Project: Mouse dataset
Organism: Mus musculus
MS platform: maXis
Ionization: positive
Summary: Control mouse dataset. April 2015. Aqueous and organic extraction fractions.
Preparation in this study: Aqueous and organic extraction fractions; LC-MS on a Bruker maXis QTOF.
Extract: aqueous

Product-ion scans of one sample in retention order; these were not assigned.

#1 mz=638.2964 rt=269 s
dominant, 70-100%: 120.079. major, 30-70%: 159.091; 129.102. minor, 10-30%: 110.069; 530.278; 215.134; 121.084; 263.102; 230.158; 602.022; 143.121; 103.056; 114.053; 160.095.

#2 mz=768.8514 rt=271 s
dominant, 70-100%: 159.091. major, 30-70%: 120.079; 200.097. minor, 10-30%: 355.201; 608.795; 529.258; 316.133; 406.187; 110.071; 509.250; 519.238; 292.143; 213.087; 171.077.

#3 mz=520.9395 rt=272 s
dominant, 70-100%: 271.059. major, 30-70%: 120.079; 129.103; 235.103; 213.084; 187.103; 110.071; 176.122; 272.063; 205.095; 312.159; 199.090. minor, 10-30%: 252.119; 191.089.

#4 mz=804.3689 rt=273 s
dominant, 70-100%: 344.144; 486.216. major, 30-70%: 415.179; 231.062; 300.152; 185.127; 698.363; 373.130; 599.292; 468.216. minor, 10-30%: 201.119; 371.185; 203.069; 416.175.

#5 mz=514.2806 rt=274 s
dominant, 70-100%: 213.084; 201.124. major, 30-70%: 143.081; 301.184; 244.164; 129.099; 441.195; 229.117; 344.149; 185.091; 191.086; 173.129; 175.123. minor, 10-30%: 120.081.

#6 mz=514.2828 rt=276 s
dominant, 70-100%: 213.087; 201.123. major, 30-70%: 143.081; 129.102; 301.185; 185.092; 173.128; 229.118; 344.142; 441.196; 214.087. minor, 10-30%: 326.165; 429.280; 244.165.

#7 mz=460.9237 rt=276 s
dominant, 70-100%: 120.079; 207.111. major, 30-70%: 244.161; 136.072. minor, 10-30%: 110.068; 129.101; 215.141; 235.103; 121.085; 208.116; 130.087; 229.118; 233.168; 356.137.

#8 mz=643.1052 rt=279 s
dominant, 70-100%: 129.101; 245.076; 358.125. major, 30-70%: 186.121; 217.082; 120.080; 201.123; 110.072; 302.151; 157.133; 229.116; 229.082; 159.090; 471.202.

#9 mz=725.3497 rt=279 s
dominant, 70-100%: 284.123. major, 30-70%: 213.086. minor, 10-30%: 185.092; 285.127; 397.207; 110.071; 217.119; 173.128; 169.097; 226.116; 488.825; 167.083; 243.137; 398.217.

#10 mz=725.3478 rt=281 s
dominant, 70-100%: 284.123. major, 30-70%: 397.211; 217.116; 213.085; 227.106; 285.130. minor, 10-30%: 722.872; 256.123; 169.096; 329.150; 115.085; 129.102; 258.119; 110.075.

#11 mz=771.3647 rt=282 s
dominant, 70-100%: 658.281; 658.777; 302.149. major, 30-70%: 155.079; 659.277; 129.102; 120.076; 199.180. minor, 10-30%: 227.174; 199.106; 640.378; 307.097; 652.313; 594.289.

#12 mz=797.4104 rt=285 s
dominant, 70-100%: 173.127. major, 30-70%: 201.124; 129.100. minor, 10-30%: 217.078; 358.155; 169.132; 252.132; 513.259; 313.150; 110.069; 740.366; 186.119; 141.102; 217.140.

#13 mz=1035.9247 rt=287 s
dominant, 70-100%: 643.251; 572.215; 501.180. major, 30-70%: 388.099; 1035.932; 756.338; 473.188; 573.220; 644.257. minor, 10-30%: 502.176; 855.413; 231.058; 389.098; 226.096.

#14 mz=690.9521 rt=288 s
dominant, 70-100%: 129.102; 256.163. major, 30-70%: 120.078; 689.358; 113.068; 159.091; 110.069; 215.139; 273.073; 169.095; 229.116; 157.133; 130.049; 231.052.

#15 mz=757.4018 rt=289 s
dominant, 70-100%: 346.106. major, 30-70%: 459.193; 129.101. minor, 10-30%: 174.059; 478.777; 757.399; 136.075; 289.082; 244.090; 614.348; 175.116; 528.825; 215.128; 431.194.

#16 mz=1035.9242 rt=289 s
dominant, 70-100%: 388.100; 1035.931. major, 30-70%: 572.222; 644.249; 643.257; 501.186; 756.328; 502.182. minor, 10-30%: 389.104; 473.182; 757.353; 573.227; 231.058; 856.395.

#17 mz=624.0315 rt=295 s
dominant, 70-100%: 622.029. minor, 10-30%: 540.005. trace, 0-10%: 477.990.

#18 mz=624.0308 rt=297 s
dominant, 70-100%: 622.029. minor, 10-30%: 540.004. trace, 0-10%: 477.988; 558.016.

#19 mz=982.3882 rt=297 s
dominant, 70-100%: 281.112. major, 30-70%: 120.079; 979.427. minor, 10-30%: 980.457; 157.096; 185.097; 147.079; 212.144; 697.401; 186.124; 159.076; 207.092; 346.131; 602.240.

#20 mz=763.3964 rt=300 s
dominant, 70-100%: 129.102. major, 30-70%: 166.059; 237.136; 110.073; 350.212; 120.081; 659.349; 136.075. minor, 10-30%: 327.168; 201.124; 316.121; 159.088; 226.118; 143.079.

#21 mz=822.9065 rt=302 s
dominant, 70-100%: 822.906. major, 30-70%: 418.128; 776.434; 600.224; 457.245; 663.346; 245.076; 187.142; 303.101; 517.190. minor, 10-30%: 174.057; 110.069; 279.134; 129.099.

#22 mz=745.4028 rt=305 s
dominant, 70-100%: 639.329; 639.831; 185.163. major, 30-70%: 199.108; 227.102; 237.121; 640.336; 483.269; 340.183. minor, 10-30%: 129.101; 213.159; 166.085; 640.832; 518.791.

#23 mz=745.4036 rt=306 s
dominant, 70-100%: 639.331. major, 30-70%: 227.102; 640.328; 185.164; 166.086; 199.108; 639.832. minor, 10-30%: 213.158; 129.101; 340.187; 483.276; 110.071; 511.281; 120.081.

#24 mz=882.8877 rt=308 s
dominant, 70-100%: 388.098; 572.217; 501.182; 643.254. major, 30-70%: 231.061; 273.071; 573.221; 473.186. minor, 10-30%: 756.337; 389.100; 644.255; 811.303; 502.183; 158.045.

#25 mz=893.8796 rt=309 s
dominant, 70-100%: 893.881. major, 30-70%: 388.099; 273.075. minor, 10-30%: 572.219; 158.044; 501.176; 110.072; 129.102; 250.125; 480.280; 231.060; 279.126; 523.163; 473.181.

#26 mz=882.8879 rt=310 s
dominant, 70-100%: 388.096; 501.182; 643.251; 572.218. major, 30-70%: 231.058; 473.187; 756.332. minor, 10-30%: 573.220; 502.184; 273.071; 811.301; 855.406; 389.099; 250.120.

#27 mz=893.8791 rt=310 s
dominant, 70-100%: 893.879. major, 30-70%: 501.185. minor, 10-30%: 388.093; 572.212; 120.087; 158.046; 129.102; 554.268; 201.085; 716.859; 481.269; 191.080; 110.074; 187.109.

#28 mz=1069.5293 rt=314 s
dominant, 70-100%: 500.216. major, 30-70%: 518.228; 998.509; 997.508; 552.234; 1013.503; 538.276; 501.210; 1015.506; 559.234; 980.489. minor, 10-30%: 999.487; 536.241; 979.480.

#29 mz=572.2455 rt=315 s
dominant, 70-100%: 552.225. major, 30-70%: 554.242; 534.197; 553.234; 536.232. minor, 10-30%: 555.241; 516.189; 570.236; 556.207; 245.125; 514.168; 249.118; 129.107; 561.212.

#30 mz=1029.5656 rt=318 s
dominant, 70-100%: 496.270; 480.275. major, 30-70%: 514.280; 478.262; 462.267; 497.277. minor, 10-30%: 481.277; 460.255; 498.281; 515.282; 461.250; 126.023; 463.266; 136.072.

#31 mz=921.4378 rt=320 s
dominant, 70-100%: 603.289. major, 30-70%: 679.816; 129.100; 374.207; 717.367; 171.111; 604.276; 201.117. minor, 10-30%: 831.377; 286.149; 716.364; 543.278; 343.174; 215.142.

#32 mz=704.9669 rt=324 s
dominant, 70-100%: 129.102. major, 30-70%: 260.107; 187.143; 668.896; 300.120. minor, 10-30%: 639.430; 149.075; 373.182; 136.075; 186.122; 261.161; 244.091; 215.139; 104.054.

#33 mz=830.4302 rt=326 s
dominant, 70-100%: 120.080; 173.128. major, 30-70%: 129.101; 201.121; 147.113; 205.116; 102.053; 231.066; 215.111; 501.199; 358.155; 558.263; 174.134; 272.164.

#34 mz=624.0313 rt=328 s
dominant, 70-100%: 622.029. minor, 10-30%: 540.005.

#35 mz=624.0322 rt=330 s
dominant, 70-100%: 622.029. minor, 10-30%: 540.006. trace, 0-10%: 477.988; 558.016.

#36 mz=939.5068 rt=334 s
dominant, 70-100%: 260.105. major, 30-70%: 373.182; 243.130; 129.100; 282.101; 188.148; 104.055; 261.157; 261.112; 201.122; 215.137; 244.091; 187.143; 149.072.

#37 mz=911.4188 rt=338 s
dominant, 70-100%: 430.141; 259.095; 543.230. major, 30-70%: 798.383; 301.103; 120.080; 129.103; 215.135; 110.072; 685.296; 811.302; 544.234; 268.165; 643.999.

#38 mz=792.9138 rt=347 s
dominant, 70-100%: 462.264. major, 30-70%: 463.268; 337.250; 500.211; 480.273. minor, 10-30%: 554.245; 518.222; 129.101; 538.278; 520.264; 498.284; 319.242; 481.279; 413.262.

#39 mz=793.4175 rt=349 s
dominant, 70-100%: 462.265. major, 30-70%: 337.251; 463.273; 500.210; 538.278. minor, 10-30%: 560.258; 554.239; 518.220; 480.272; 319.247; 464.270; 501.212; 555.248; 520.269.

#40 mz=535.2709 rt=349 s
dominant, 70-100%: 462.263; 148.004; 484.244. major, 30-70%: 413.266; 502.257; 520.267; 395.254; 463.271; 500.210; 337.251. minor, 10-30%: 518.224; 485.246; 519.223; 227.140.

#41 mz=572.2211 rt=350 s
dominant, 70-100%: 554.243; 516.181; 534.198. major, 30-70%: 517.187; 552.199; 570.217; 535.213; 555.243; 520.189. minor, 10-30%: 538.215; 536.234; 157.099; 515.173; 533.182.

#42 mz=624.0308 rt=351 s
dominant, 70-100%: 622.029. minor, 10-30%: 540.005. trace, 0-10%: 477.990; 558.017.

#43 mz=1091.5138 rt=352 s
dominant, 70-100%: 1091.521; 462.263. major, 30-70%: 554.252; 560.256; 463.261; 337.253. minor, 10-30%: 326.167; 216.139; 316.163; 1076.548; 486.256; 537.193; 1089.045; 960.502.

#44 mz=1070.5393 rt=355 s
dominant, 70-100%: 462.268; 500.208. major, 30-70%: 554.250; 1051.526; 159.094; 560.257; 1033.508; 129.101; 538.288; 961.482; 1034.530; 226.120. minor, 10-30%: 1052.511; 330.128.

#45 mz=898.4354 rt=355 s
dominant, 70-100%: 129.101. major, 30-70%: 462.261; 260.135; 120.082; 554.241; 187.143; 337.249; 717.436; 104.052; 709.477; 369.174. minor, 10-30%: 199.152; 560.262; 261.159.

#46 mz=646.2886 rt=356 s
dominant, 70-100%: 554.245. major, 30-70%: 555.248. minor, 10-30%: 556.250; 644.016; 215.138. trace, 0-10%: 572.260; 110.072; 560.263; 462.258; 129.102; 227.073; 573.260; 120.079; 536.231.

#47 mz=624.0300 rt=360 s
dominant, 70-100%: 622.029. minor, 10-30%: 540.005.

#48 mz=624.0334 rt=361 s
dominant, 70-100%: 622.029. minor, 10-30%: 540.005. trace, 0-10%: 477.987; 558.016.

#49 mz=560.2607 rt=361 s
dominant, 70-100%: 560.262. minor, 10-30%: 337.254; 524.237; 506.235; 536.229; 558.232; 554.243; 226.016; 538.271; 526.238; 540.223; 547.768; 488.200; 552.239.

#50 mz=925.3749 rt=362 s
dominant, 70-100%: 129.103. major, 30-70%: 136.077; 187.147; 301.140; 234.123; 462.266; 146.063; 183.149; 110.070; 520.274; 226.120; 631.413; 174.056; 120.080.

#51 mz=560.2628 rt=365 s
dominant, 70-100%: 560.259. minor, 10-30%: 524.250; 506.232; 525.226; 558.247; 540.217; 521.258; 337.261; 452.128; 522.226; 430.126; 469.524; 295.253; 552.207.

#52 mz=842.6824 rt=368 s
dominant, 70-100%: 129.102; 120.079. major, 30-70%: 244.164; 199.109; 110.072; 462.273; 288.097; 824.980; 136.075; 171.118. minor, 10-30%: 187.144; 159.091; 187.067; 104.054.

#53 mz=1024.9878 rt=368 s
dominant, 70-100%: 462.267; 436.211. major, 30-70%: 535.283; 217.093; 120.082; 442.272; 136.073; 110.069; 129.103; 560.261; 554.247; 181.091; 337.252; 646.358.

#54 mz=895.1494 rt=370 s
dominant, 70-100%: 129.102; 120.080; 159.090. major, 30-70%: 462.268; 240.132; 258.138; 824.498; 136.076; 104.051; 242.158; 157.094; 217.127; 234.125; 764.393.

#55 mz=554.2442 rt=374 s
dominant, 70-100%: 554.244. minor, 10-30%: 536.237; 537.227; 518.231. trace, 0-10%: 184.069; 305.153; 516.289; 500.220; 473.306; 552.224; 502.255; 512.210; 112.086; 149.019.

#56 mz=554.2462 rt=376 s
dominant, 70-100%: 554.242. minor, 10-30%: 536.228. trace, 0-10%: 171.114; 537.240; 518.222; 184.068; 484.238; 460.277; 519.216; 537.199; 525.743; 429.243; 364.877; 484.187.

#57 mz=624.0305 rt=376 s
dominant, 70-100%: 622.029. minor, 10-30%: 540.006. trace, 0-10%: 477.988.

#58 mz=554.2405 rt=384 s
dominant, 70-100%: 554.243. minor, 10-30%: 536.229; 538.253; 500.210. trace, 0-10%: 324.226; 518.187; 184.076; 537.246; 518.229; 519.226; 201.096; 337.847; 357.141; 288.179.

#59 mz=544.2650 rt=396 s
dominant, 70-100%: 544.267. minor, 10-30%: 510.252; 526.264; 539.246; 520.240. trace, 0-10%: 536.236; 542.235; 508.245; 524.228; 527.261; 134.021; 255.197; 417.276; 244.085.

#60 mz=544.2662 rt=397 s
dominant, 70-100%: 544.268. minor, 10-30%: 508.245; 542.244; 527.255; 526.251; 324.129; 424.059; 290.101; 347.191; 410.066; 175.120; 213.167; 319.274; 426.164.

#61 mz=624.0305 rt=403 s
dominant, 70-100%: 622.029. minor, 10-30%: 540.004. trace, 0-10%: 477.988; 558.016.

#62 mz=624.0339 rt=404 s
dominant, 70-100%: 622.029. minor, 10-30%: 540.005. trace, 0-10%: 477.988; 393.970.

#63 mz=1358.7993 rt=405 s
dominant, 70-100%: 120.080. major, 30-70%: 129.103; 231.131; 226.117; 1358.791; 465.280; 1112.292; 183.142; 463.272; 136.073; 1354.833; 318.146; 284.126; 1352.592.

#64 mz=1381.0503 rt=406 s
dominant, 70-100%: 120.079; 129.099. major, 30-70%: 464.279; 1358.924; 136.078; 110.069; 1369.641; 1376.522. minor, 10-30%: 152.059; 1367.425; 1356.379; 1376.847; 121.083; 276.136.

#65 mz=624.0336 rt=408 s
dominant, 70-100%: 622.028. minor, 10-30%: 540.005. trace, 0-10%: 477.988.

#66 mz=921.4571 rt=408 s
dominant, 70-100%: 129.102; 120.081. major, 30-70%: 136.075; 226.116; 462.260; 201.123; 110.070; 159.089; 212.105; 882.496; 242.142; 891.496; 132.079; 197.167.

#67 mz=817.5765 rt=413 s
dominant, 70-100%: 120.081; 129.104; 355.260; 136.075. major, 30-70%: 373.271; 337.248; 110.071; 356.263; 104.052; 143.122; 215.138; 143.082; 243.135. minor, 10-30%: 431.196.

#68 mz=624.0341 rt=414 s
dominant, 70-100%: 622.028. minor, 10-30%: 540.005. trace, 0-10%: 477.988; 558.013; 393.969.

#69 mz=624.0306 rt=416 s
dominant, 70-100%: 622.028. minor, 10-30%: 540.005. trace, 0-10%: 477.988; 558.017.

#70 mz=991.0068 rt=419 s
dominant, 70-100%: 244.091; 120.079; 136.075; 229.080. major, 30-70%: 129.102; 133.059; 227.100; 229.117; 187.145; 246.108; 357.138; 571.272; 227.068; 374.176.

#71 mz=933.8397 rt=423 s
dominant, 70-100%: 129.103; 136.074; 120.081. major, 30-70%: 244.094; 173.058; 246.111; 229.084; 199.105; 227.101; 231.101; 187.068; 357.135; 199.066; 709.331.

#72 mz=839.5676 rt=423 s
dominant, 70-100%: 120.079; 129.101; 136.076. major, 30-70%: 159.092; 244.089; 227.106; 201.119. minor, 10-30%: 341.179; 104.051; 492.262; 129.067; 156.076; 169.095; 757.839.

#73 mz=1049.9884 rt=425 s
dominant, 70-100%: 244.091. major, 30-70%: 357.139; 120.080; 229.080; 136.076; 227.103; 199.108; 246.108; 357.178; 159.076; 470.218; 129.102; 571.277. minor, 10-30%: 216.097.

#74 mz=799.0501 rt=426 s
dominant, 70-100%: 129.101. major, 30-70%: 120.082; 136.075; 423.359; 102.056; 172.115; 185.130; 199.179; 442.374; 341.145; 201.116; 304.103. minor, 10-30%: 159.089; 110.069.

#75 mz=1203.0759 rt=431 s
dominant, 70-100%: 244.089; 120.079. major, 30-70%: 357.140; 129.102; 229.078; 242.146; 199.111. minor, 10-30%: 358.152; 357.173; 425.204; 211.141; 227.102; 104.053; 470.220.

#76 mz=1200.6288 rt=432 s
dominant, 70-100%: 244.091. major, 30-70%: 120.080; 229.079; 136.075; 357.141; 357.173. minor, 10-30%: 129.097; 358.171; 319.200; 226.082; 442.226; 470.223; 235.109; 361.155.

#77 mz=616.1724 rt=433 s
dominant, 70-100%: 616.173. major, 30-70%: 557.166. minor, 10-30%: 558.163; 614.174. trace, 0-10%: 558.002; 555.159; 403.180; 518.218; 499.141; 537.268; 256.964; 439.257; 300.163; 406.379.

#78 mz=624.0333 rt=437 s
dominant, 70-100%: 622.029. minor, 10-30%: 540.004. trace, 0-10%: 477.989.

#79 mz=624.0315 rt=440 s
dominant, 70-100%: 622.029. minor, 10-30%: 540.006. trace, 0-10%: 477.988; 558.017.

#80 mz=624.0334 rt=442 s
dominant, 70-100%: 622.029. minor, 10-30%: 540.005. trace, 0-10%: 477.988; 558.015.

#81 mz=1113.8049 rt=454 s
dominant, 70-100%: 129.102. major, 30-70%: 138.054; 168.062; 187.108; 300.142; 120.081; 186.092. minor, 10-30%: 235.125; 772.350; 771.408; 662.410; 834.411; 114.053; 406.174.

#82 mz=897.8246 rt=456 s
dominant, 70-100%: 129.102. major, 30-70%: 120.080; 136.074; 199.102; 171.110; 110.068. minor, 10-30%: 293.115; 243.135; 211.143; 174.055; 104.057; 169.136; 215.134; 401.164.

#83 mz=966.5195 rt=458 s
dominant, 70-100%: 129.102; 204.086. major, 30-70%: 186.076; 136.073; 186.125; 120.081; 245.129; 138.055; 159.089; 229.119; 342.133; 366.134; 217.092; 168.065.

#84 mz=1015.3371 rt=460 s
dominant, 70-100%: 138.053. major, 30-70%: 136.075; 120.080; 159.090; 126.056; 142.064; 366.137. minor, 10-30%: 129.103; 697.389; 268.082; 356.169; 716.310; 315.192; 290.087.

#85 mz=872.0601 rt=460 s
dominant, 70-100%: 136.075. major, 30-70%: 201.119; 159.088; 129.103; 165.112; 120.083; 110.072; 127.084; 216.100; 439.238; 515.060; 580.325; 296.171. minor, 10-30%: 183.113.

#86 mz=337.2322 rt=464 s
dominant, 70-100%: 337.232. minor, 10-30%: 109.104; 235.111; 162.940; 271.023; 148.966; 135.113. trace, 0-10%: 145.014; 224.880; 213.932; 319.194; 175.154; 331.211; 153.089.

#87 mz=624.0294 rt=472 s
dominant, 70-100%: 622.029. minor, 10-30%: 540.006. trace, 0-10%: 477.988; 558.017; 475.994.

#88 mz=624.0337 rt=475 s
dominant, 70-100%: 622.029. minor, 10-30%: 540.006. trace, 0-10%: 477.988; 558.015; 475.994.

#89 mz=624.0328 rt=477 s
dominant, 70-100%: 622.029. minor, 10-30%: 540.006. trace, 0-10%: 558.015; 477.988.

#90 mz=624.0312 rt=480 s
dominant, 70-100%: 622.029. minor, 10-30%: 540.004. trace, 0-10%: 477.989; 558.016; 393.971.

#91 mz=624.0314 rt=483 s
dominant, 70-100%: 622.029. minor, 10-30%: 540.004. trace, 0-10%: 477.989.
